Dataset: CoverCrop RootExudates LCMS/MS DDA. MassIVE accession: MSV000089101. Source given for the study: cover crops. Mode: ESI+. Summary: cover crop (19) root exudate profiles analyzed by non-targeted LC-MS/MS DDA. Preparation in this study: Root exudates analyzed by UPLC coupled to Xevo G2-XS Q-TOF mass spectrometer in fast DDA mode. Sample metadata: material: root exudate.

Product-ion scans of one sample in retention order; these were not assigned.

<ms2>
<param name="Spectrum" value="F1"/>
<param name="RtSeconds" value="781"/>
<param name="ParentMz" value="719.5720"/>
<mz>719.5795 553.1557 697.4762 645.4619 463.3554 441.2993 677.4653 491.3739 504.0564 269.9537 619.3992 632.8889 125.1004 589.9678</mz>
<int>100 10 8 7 7 5 5 5 4 4 4 4 4 4</int>
</ms2>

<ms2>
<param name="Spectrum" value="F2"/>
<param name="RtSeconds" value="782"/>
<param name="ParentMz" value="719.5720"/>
<mz>719.5705 648.2867 401.1802 463.3468 552.4973 108.0440 275.2365 579.2693 433.7694 139.0843 169.0842 428.7754 234.1441 305.1070 645.4210 679.4934</mz>
<int>100 20 17 17 16 15 15 15 12 11 10 8 8 8 8 8</int>
</ms2>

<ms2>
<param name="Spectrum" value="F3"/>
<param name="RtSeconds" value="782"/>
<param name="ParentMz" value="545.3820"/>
<mz>204.1114 144.0131 207.0728 527.0215 178.1168 287.1294 245.1348 190.0505 269.0844 501.2986 462.9506 500.2817 506.0091</mz>
<int>100 95 71 63 61 58 55 53 53 53 50 47 47</int>
</ms2>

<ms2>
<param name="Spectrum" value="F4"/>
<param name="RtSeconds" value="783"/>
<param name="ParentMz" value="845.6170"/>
<mz>845.6078 576.8391 657.5104 547.3844 669.3112 179.0665 415.2130 629.5271 743.5028 629.9060 422.2683 637.1811</mz>
<int>100 5 3 2 2 2 2 2 2 2 2 2</int>
</ms2>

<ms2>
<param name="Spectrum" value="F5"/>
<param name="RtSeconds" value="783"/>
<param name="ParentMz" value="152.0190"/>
<mz>69.9952 124.9708 106.0722 98.9627 70.9880 77.0356 126.9593 58.0690 97.9563 70.9962 70.0675 86.9480 100.9547 99.9556 124.9608 68.0506 123.0568 124.0849</mz>
<int>100 37 36 21 16 15 13 12 11 9 9 9 8 6 6 6 6 5</int>
</ms2>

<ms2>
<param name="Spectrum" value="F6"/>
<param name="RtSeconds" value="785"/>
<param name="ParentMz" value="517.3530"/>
<mz>353.2427 247.0433 142.8765 442.9213 281.0471 209.0063</mz>
<int>100 87 59 48 43 39</int>
</ms2>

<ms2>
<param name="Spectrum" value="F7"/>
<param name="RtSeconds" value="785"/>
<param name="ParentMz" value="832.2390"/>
<mz>355.0734 281.0543 356.0750 832.2427 415.0406 295.1161 221.0855 503.1115 147.0754 356.0986 251.1501 503.1401 222.0800 415.0567 429.0997 442.2957 505.1042 624.4526 207.0311 341.0107 772.7046 282.0538 291.1910 359.8281 267.0003 295.0970 429.0720 796.5531</mz>
<int>100 59 24 21 19 16 12 10 8 6 4 4 4 4 4 4 4 4 4 4 4 4 4 4 3 3 3 3</int>
</ms2>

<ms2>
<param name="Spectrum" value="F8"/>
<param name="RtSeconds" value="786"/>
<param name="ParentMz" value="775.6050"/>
<mz>283.1782 537.5080 588.3171 647.9462 462.9645 545.3014 730.2994 197.0819 223.1249 684.4666 731.5483 719.5787 284.2213 342.0180 363.0380 559.4752 573.9659 519.2219 197.0720 479.2582 601.5134</mz>
<int>100 79 63 53 49 44 42 40 39 39 39 37 35 35 35 35 35 33 32 32 32</int>
</ms2>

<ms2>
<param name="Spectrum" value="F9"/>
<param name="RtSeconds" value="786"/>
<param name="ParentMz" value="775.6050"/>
<mz>775.6133 591.3658 507.3347 633.4810 378.7870 699.1534 429.2798 610.7247 177.1200 351.1615 747.4124 546.4224 239.1253 449.2815 563.3273 734.9448</mz>
<int>100 13 4 3 3 3 2 2 2 2 2 2 2 2 2 2</int>
</ms2>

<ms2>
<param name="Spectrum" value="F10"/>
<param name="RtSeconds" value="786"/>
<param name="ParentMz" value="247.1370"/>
<mz>124.0855 124.0923 83.0598 124.0993 232.1167 207.0365 219.0709 148.0769 107.0607 148.0854 165.1052 102.0001 121.1109 149.0892 125.0956 91.0512 148.0956 108.0448 150.0969 201.0421 202.0471</mz>
<int>100 43 28 15 13 11 10 10 9 9 9 7 7 7 6 5 5 4 4 4 4</int>
</ms2>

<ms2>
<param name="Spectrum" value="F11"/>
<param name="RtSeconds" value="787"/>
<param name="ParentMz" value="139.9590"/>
<mz>100.0777 98.9873 80.9735 80.9818 96.0447</mz>
<int>100 23 16 4 3</int>
</ms2>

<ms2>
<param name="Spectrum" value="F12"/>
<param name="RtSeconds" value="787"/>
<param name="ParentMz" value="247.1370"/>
<mz>124.0912 124.0842 148.0878 149.0896 107.0602 98.9647 166.1478 125.0954 209.0913 117.0755 77.0428 165.1446 167.1212 83.0870 141.0068 165.1139 125.8506 205.1025</mz>
<int>100 54 28 11 10 8 7 7 7 4 4 4 4 3 3 3 3 3</int>
</ms2>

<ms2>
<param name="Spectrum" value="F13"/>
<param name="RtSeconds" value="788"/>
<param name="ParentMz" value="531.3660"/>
<mz>531.3708 391.9619 298.9576 485.2046 308.1763 91.0534 233.1314 327.1750 515.3432 273.1398 363.1450 387.4144</mz>
<int>100 14 9 7 7 6 6 6 6 6 6 6</int>
</ms2>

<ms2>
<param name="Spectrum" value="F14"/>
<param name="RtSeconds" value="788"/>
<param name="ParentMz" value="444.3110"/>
<mz>402.9736 354.8704 321.1768 147.0626 277.1353 163.0231 405.0026</mz>
<int>100 77 69 66 63 60 60</int>
</ms2>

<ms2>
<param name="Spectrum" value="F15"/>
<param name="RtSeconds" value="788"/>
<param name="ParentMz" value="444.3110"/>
<mz>133.0883 147.0759 116.1164 403.3245 81.0685 403.2792</mz>
<int>100 38 33 33 29 29</int>
</ms2>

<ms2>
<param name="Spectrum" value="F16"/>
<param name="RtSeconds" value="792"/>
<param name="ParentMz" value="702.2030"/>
<mz>355.0700 371.1021 429.0893 223.0624 356.0743 297.0834 341.0216 445.1312 430.0954 372.1096 223.0799 281.0551 445.1175 298.0932 371.1261 342.0273 282.0499 282.0644 357.0852 281.0399 356.0537 224.0589 503.2938 282.0385 147.0736 503.1218 266.1736 416.0344</mz>
<int>100 70 62 32 29 28 28 27 26 26 17 14 11 8 6 6 5 5 5 4 4 3 3 3 3 3 3 3</int>
</ms2>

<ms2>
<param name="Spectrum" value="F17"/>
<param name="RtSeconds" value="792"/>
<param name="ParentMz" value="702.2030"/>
<mz>355.0705 371.1022 429.0887 223.0646 341.0204 356.0742 372.1025 430.0941 445.1158 297.0833 445.1363 281.0482 446.1349 281.0607 341.0346 342.0224 266.9950 221.0845 281.0403 224.0627 282.0547 458.7999 357.0774 149.0464 147.0621 282.0438 224.0993 446.1057</mz>
<int>100 86 60 30 30 24 20 17 16 13 12 12 8 8 7 6 6 5 4 4 3 3 3 3 3 3 2 2</int>
</ms2>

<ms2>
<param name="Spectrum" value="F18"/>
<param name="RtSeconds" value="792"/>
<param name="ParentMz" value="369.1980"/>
<mz>327.9684 193.0757 193.1164 205.1211 209.0928 254.1357 190.1619 254.2592 195.0342 233.1547 252.1628 281.1096 128.9608 175.1112 196.1086 243.1726 266.1485 247.0831 281.0547 285.0063 327.0585 163.0745 183.0612 340.3623</mz>
<int>100 98 91 85 74 67 60 54 51 49 49 47 45 45 45 45 45 42 42 42 42 40 40 40</int>
</ms2>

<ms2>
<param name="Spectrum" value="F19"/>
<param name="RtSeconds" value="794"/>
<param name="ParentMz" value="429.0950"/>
<mz>247.0929 338.2568 187.1121 412.3144 112.1219 298.1168 147.0701 413.0897 214.0287 261.1323 122.0708 191.1036 289.2787 343.2169 388.2633</mz>
<int>100 70 65 65 62 59 57 57 54 51 49 49 49 49 49</int>
</ms2>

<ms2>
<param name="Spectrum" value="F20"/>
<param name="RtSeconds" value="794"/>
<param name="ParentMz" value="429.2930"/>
<mz>429.2922 191.1903 125.0616 123.0400 374.1109 287.1218 341.0107 125.0966 206.0932 158.1241 249.1416</mz>
<int>100 45 36 28 28 26 26 24 24 23 23</int>
</ms2>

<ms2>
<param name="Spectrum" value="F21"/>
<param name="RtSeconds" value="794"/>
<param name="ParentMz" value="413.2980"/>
<mz>318.2127 413.2934 162.1335 335.0372 199.1203 311.1655 217.1004 395.1702 247.1626</mz>
<int>100 63 58 47 44 44 42 37 32</int>
</ms2>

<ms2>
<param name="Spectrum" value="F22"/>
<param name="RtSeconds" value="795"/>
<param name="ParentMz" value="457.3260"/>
<mz>171.0053 135.0882 135.1206 284.2647 233.0741 193.0727 267.7895 455.0389 135.0808 257.2670 109.1009 275.1059</mz>
<int>100 90 84 61 57 55 55 52 50 50 41 41</int>
</ms2>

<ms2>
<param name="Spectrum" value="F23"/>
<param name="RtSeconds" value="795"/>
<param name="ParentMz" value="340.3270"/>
<mz>67.0509 141.0722 177.1687 74.0975 242.2424 74.0592 78.9826 249.1449 122.0377 212.0661 222.1229 301.2336 183.0991 191.0386 166.0881 186.1845 273.1419 84.0865 153.0499 102.0895 255.1213 340.3272</mz>
<int>100 95 76 63 63 61 61 61 58 58 58 58 55 55 53 53 53 50 50 47 47 47</int>
</ms2>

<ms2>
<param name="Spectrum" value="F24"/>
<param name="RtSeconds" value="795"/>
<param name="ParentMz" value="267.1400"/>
<mz>98.9844 98.9901 95.0902 224.1378 225.1347 211.1428 109.1073</mz>
<int>100 22 13 10 8 5 4</int>
</ms2>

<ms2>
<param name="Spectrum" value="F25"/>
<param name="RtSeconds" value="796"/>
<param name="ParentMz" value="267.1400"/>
<mz>98.9846 98.9921 80.9752 252.1823 123.0767 167.0962 147.1194 212.1486 253.1339 95.0824 128.0575 237.1142 79.0536 145.0154 186.0910</mz>
<int>100 40 14 10 6 6 5 5 5 5 5 5 5 5 4</int>
</ms2>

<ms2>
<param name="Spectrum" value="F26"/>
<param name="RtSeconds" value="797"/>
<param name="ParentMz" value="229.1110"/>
<mz>148.0873 172.0955 174.1329 201.1157 214.1588 119.0686 214.1520 136.0545 107.0572 142.0076 214.1245 100.9502</mz>
<int>100 11 8 7 6 6 6 6 5 5 5 5</int>
</ms2>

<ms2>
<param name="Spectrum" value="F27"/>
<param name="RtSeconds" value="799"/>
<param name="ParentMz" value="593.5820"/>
<mz>310.3115 327.3403 309.3229 309.3372 311.3143 123.1207 549.3233 207.1725 287.9763 328.3487 263.0734 423.2202 465.2749 234.1264 311.2982 433.3805 575.5903 223.0830 300.3057 323.2524 575.3237</mz>
<int>100 81 40 15 14 7 6 6 5 5 5 5 5 5 5 5 5 4 4 4 4</int>
</ms2>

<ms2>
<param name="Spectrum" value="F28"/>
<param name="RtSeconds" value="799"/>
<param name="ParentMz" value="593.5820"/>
<mz>310.3146 327.3409 309.3206 310.3374 328.3574 341.9255 527.0455 188.8279 311.2934 320.2321 342.2271 327.8730 575.5822 576.5446</mz>
<int>100 60 14 10 4 4 4 4 4 4 4 3 3 3</int>
</ms2>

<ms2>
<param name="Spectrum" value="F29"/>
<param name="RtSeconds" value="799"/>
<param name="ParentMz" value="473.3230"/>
<mz>217.0502 385.1447 455.3213 163.0362 389.1292 446.2503 263.1286 446.2338</mz>
<int>100 60 60 58 58 50 45 45</int>
</ms2>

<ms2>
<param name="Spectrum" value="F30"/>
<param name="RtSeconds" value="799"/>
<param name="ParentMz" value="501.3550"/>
<mz>295.1754 105.0693 229.1741 295.1605 289.2106 242.9287 484.2911 334.7974 135.0778 135.0873 255.0875 168.9902 216.1576</mz>
<int>100 24 15 15 13 13 13 12 10 8 8 8 8</int>
</ms2>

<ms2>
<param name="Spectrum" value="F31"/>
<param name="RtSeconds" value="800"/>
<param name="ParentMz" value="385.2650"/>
<mz>245.1174 139.0625 160.9893 177.0485 385.2688 296.0179 251.1295 273.1197 281.0033 330.3524 199.1051</mz>
<int>100 79 79 79 79 71 68 68 68 68 64</int>
</ms2>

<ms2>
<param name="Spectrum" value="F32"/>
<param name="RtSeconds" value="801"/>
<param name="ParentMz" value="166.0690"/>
<mz>124.0916 124.0849 123.0820 125.0910 107.0598 98.0815 103.0561 91.0544 72.0811 81.0654 77.0365</mz>
<int>100 44 17 14 12 8 8 8 6 6 5</int>
</ms2>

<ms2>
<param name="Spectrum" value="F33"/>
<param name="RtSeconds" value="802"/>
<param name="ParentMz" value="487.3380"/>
<mz>400.2216 158.0423 261.0397 89.0638 245.0908 213.1132 175.1485 321.2227 428.0233</mz>
<int>100 52 46 43 43 41 39 39 39</int>
</ms2>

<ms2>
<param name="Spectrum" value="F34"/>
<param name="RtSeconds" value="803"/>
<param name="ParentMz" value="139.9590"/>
<mz>100.0757 100.0805 80.9751 58.0334 80.9699 98.9834 94.0686 70.0633 98.0603</mz>
<int>100 72 37 25 14 9 6 6 6</int>
</ms2>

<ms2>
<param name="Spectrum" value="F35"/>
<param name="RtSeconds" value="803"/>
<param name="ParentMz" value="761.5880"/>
<mz>761.5922 642.4678 716.4736 579.5469 369.3341</mz>
<int>100 3 2 2 2</int>
</ms2>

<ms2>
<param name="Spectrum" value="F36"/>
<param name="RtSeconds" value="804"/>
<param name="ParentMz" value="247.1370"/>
<mz>124.0903 148.0902 125.0874 162.0948 107.0606 108.0620 83.0550 207.0263 202.1621 118.9467 201.0437 149.0968 121.0887</mz>
<int>100 37 16 15 10 10 8 8 7 6 6 6 5</int>
</ms2>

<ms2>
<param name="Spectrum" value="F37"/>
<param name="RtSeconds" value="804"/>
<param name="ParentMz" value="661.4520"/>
<mz>489.3516 372.9399 603.4955 626.6166 294.2751</mz>
<int>100 76 70 54 51</int>
</ms2>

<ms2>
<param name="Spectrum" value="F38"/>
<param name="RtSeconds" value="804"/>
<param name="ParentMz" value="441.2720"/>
<mz>315.1586 358.1537 189.0265 127.0777 411.3901 301.1022 100.1152 241.0910</mz>
<int>100 74 60 43 39 37 34 32</int>
</ms2>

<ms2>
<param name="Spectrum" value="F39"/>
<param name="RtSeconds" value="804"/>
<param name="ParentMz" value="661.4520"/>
<mz>661.4589 218.1541 489.3577 594.6134 164.9273 196.1325 302.2209 368.3918 489.3381 495.2697</mz>
<int>100 10 9 7 6 6 6 5 4 4</int>
</ms2>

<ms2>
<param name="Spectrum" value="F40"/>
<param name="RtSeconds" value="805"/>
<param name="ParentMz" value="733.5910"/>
<mz>733.6015 477.3707 543.8638 127.0728 477.3484 551.5092 463.1887 573.4994</mz>
<int>100 4 2 2 2 2 2 2</int>
</ms2>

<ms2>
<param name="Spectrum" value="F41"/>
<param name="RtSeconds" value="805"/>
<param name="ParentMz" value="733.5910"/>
<mz>733.5998 343.2404 477.3637 548.3293 397.2714 594.3361 706.4164 83.0476 93.0661 241.1482 455.3736 697.6540</mz>
<int>100 5 5 4 4 3 3 3 3 3 3 3</int>
</ms2>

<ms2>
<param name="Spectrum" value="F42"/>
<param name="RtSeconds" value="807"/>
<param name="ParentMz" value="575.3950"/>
<mz>564.5367 547.3055 147.1148 266.1385 173.1325</mz>
<int>100 83 79 79 75</int>
</ms2>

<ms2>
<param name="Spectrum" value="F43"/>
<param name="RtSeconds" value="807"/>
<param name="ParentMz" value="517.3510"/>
<mz>487.4468 359.2491 436.9503 183.0991 377.3010 474.3009 462.2469 163.0693 355.0576</mz>
<int>100 47 43 33 28 28 25 24 24</int>
</ms2>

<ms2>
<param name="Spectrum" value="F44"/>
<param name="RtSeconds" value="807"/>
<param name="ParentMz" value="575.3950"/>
<mz>334.2803 143.1000 280.1654 517.0577 161.1388 530.8586 493.3319</mz>
<int>100 85 73 67 61 61 55</int>
</ms2>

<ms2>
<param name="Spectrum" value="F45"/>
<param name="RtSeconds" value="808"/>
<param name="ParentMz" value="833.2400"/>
<mz>355.0727 281.0504 356.0712 357.0716 833.2300 357.0922 504.1161 221.0843 503.1078 282.0530 430.0957 356.0558 283.2712 357.1007 665.3184 171.1531 222.0812 562.8766 329.7755 480.3885 579.1407 798.2559 207.0302 427.4013 623.9332 793.6550 282.7827 313.2687</mz>
<int>100 50 41 26 25 20 17 15 13 12 11 11 10 9 8 8 7 7 7 7 7 7 6 6 6 6 6 6</int>
</ms2>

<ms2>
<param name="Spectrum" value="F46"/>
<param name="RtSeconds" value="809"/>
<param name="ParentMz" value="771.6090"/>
<mz>498.3846 491.3864 736.6196 688.5756 599.4175 600.5097 537.3796 214.1319 470.3554 195.1070 525.4727 163.1496 489.4385 725.5244 608.5198 457.4121 491.3631 526.4203 473.2731 580.5569 267.1943 377.2757 263.2340 321.0900 483.3818 491.3351 543.4702 566.5184</mz>
<int>100 82 55 51 43 40 38 37 33 31 28 23 23 23 22 21 21 21 20 20 19 19 19 19 19 19 19 19</int>
</ms2>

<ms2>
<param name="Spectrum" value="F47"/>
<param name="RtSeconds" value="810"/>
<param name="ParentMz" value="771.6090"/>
<mz>771.6187 737.6363 600.5046 599.5312 491.3768 736.6018 599.5134 732.0091 579.5222 179.1492 498.3953 497.4040 213.1096 69.0681 475.3992 581.4350 738.5040 229.1466 391.2540 498.3727 567.5213 619.3481 155.1088 753.5931 277.2170 542.3557 470.3626 566.5184</mz>
<int>100 14 12 11 10 9 9 8 8 7 7 6 6 6 6 6 5 5 5 5 5 5 5 5 5 5 4 4</int>
</ms2>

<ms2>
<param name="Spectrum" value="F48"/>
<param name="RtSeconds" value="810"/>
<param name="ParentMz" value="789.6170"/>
<mz>789.6265 771.6189 211.1036 748.5521 617.5140 87.0502 559.3613 174.8226 353.2223 435.2680 225.1010 772.6089 617.4835 639.4764 433.7709 491.3466 558.1434 774.9758</mz>
<int>100 12 8 7 6 5 5 5 4 4 4 4 3 3 3 3 3 3</int>
</ms2>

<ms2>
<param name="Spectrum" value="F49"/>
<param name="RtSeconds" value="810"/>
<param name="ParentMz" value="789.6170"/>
<mz>657.5031 772.6031 745.5546 133.0942 109.1019 752.6342 243.1296 491.3639 489.3562 671.2305 753.6085 754.6049 173.1544 458.7102 481.2756 491.1432 627.4426 693.3640 771.6179 210.1190 377.2624 772.6324 309.1876 442.3123 491.3797 658.4989 673.5261</mz>
<int>100 93 88 83 60 60 58 56 55 55 53 53 50 50 50 50 50 50 50 48 48 48 45 45 45 45 45</int>
</ms2>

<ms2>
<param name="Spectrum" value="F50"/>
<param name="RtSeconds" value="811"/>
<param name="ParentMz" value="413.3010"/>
<mz>119.0872 395.1844 396.1742 197.0386 355.2150 353.1427</mz>
<int>100 43 41 38 36 32</int>
</ms2>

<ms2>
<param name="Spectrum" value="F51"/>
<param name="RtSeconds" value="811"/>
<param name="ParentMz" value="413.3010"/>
<mz>209.0841 298.0595 295.1129 395.1758 330.8472 129.0674 160.0130 196.1292</mz>
<int>100 77 42 35 33 32 32 32</int>
</ms2>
